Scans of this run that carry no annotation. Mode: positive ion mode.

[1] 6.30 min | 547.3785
peak_list <- data.frame(moz = c(118.0890, 207.1349, 246.1574, 301.1357, 309.2307, 320.1510, 321.9236, 333.2007, 337.0967, 364.1687, 513.3599, 545.3299, 545.4293, 547.3769),
  i = c(46, 34, 31, 30, 33, 35, 32, 38, 33, 63, 36, 237, 40, 999))

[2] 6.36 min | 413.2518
peak_list <- data.frame(moz = c(113.0579, 125.0929, 130.0854, 133.0896, 151.0945, 152.0996, 310.2898, 313.1505, 333.3004, 335.3087, 355.2495, 368.2736, 411.3581, 413.2487),
  i = c(42, 42, 34, 67, 64, 71, 46, 35, 499, 37, 32, 46, 40, 999))

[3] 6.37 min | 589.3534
peak_list <- data.frame(moz = c(133.0857, 145.0471, 177.1099, 210.1617, 211.1977, 295.1973, 327.1988, 371.2119, 373.2784, 495.3672, 531.3377, 532.3399, 586.3377, 589.3522),
  i = c(220, 205, 150, 196, 162, 114, 141, 196, 156, 178, 265, 126, 135, 999))

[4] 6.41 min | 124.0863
peak_list <- data.frame(moz = c(115.9616, 124.0859),
  i = c(169, 999))

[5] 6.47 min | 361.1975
peak_list <- data.frame(moz = c(163.0744, 164.0825, 181.1511, 195.1165, 200.1496, 233.0669, 261.2168, 281.2443, 282.2546, 283.2251, 284.2748, 322.2962, 335.2892),
  i = c(199, 153, 39, 235, 188, 185, 171, 999, 178, 146, 117, 149, 103))

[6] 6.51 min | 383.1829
peak_list <- data.frame(moz = c(107.0695, 108.0697, 110.0677, 187.0353, 253.1073, 300.9905, 325.2372, 327.2165, 337.1991, 381.1322, 381.2253, 381.2959, 381.3268, 383.1823),
  i = c(279, 129, 69, 95, 74, 28, 87, 62, 84, 73, 58, 104, 87, 999))

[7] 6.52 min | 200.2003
peak_list <- data.frame(moz = c(93.0612, 200.2014),
  i = c(46, 999))

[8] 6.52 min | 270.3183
peak_list <- data.frame(moz = c(81.0676, 85.0657, 109.1005, 123.1157, 173.1552, 177.1562, 187.1958, 194.1230, 211.2092, 216.1853, 225.2168, 251.2428, 258.2224, 270.3151),
  i = c(135, 135, 199, 111, 139, 90, 100, 244, 244, 100, 133, 211, 96, 999))

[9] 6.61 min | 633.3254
peak_list <- data.frame(moz = c(103.0785, 133.0829, 177.1125, 283.2625, 284.2668, 337.1085, 371.2066, 378.2130, 415.3465, 513.3726, 515.4369, 553.4374, 581.8479, 633.3262),
  i = c(46, 63, 51, 77, 42, 63, 49, 46, 42, 70, 51, 103, 47, 999))

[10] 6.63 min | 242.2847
peak_list <- data.frame(moz = c(160.9599, 200.2032, 223.1414, 242.2866),
  i = c(25, 77, 71, 999))

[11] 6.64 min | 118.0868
peak_list <- data.frame(moz = c(118.0638, 118.0865, 118.1184),
  i = c(172, 999, 184))

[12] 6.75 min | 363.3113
peak_list <- data.frame(moz = c(95.0874, 107.0707, 123.1218, 177.1201, 195.1249, 196.1319, 239.2300, 257.2513, 319.2820, 347.0371, 347.3128),
  i = c(403, 445, 253, 379, 999, 295, 427, 343, 223, 421, 349))

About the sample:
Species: Homo sapiens
Mass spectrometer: maXis
Study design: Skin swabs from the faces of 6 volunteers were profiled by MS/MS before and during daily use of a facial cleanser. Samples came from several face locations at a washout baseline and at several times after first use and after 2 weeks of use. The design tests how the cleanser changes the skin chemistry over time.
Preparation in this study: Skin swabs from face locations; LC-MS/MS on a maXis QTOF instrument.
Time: day 14, 24 hours after use
Material: facial skin swab
Treatment: Colgate facial cleanser
Study: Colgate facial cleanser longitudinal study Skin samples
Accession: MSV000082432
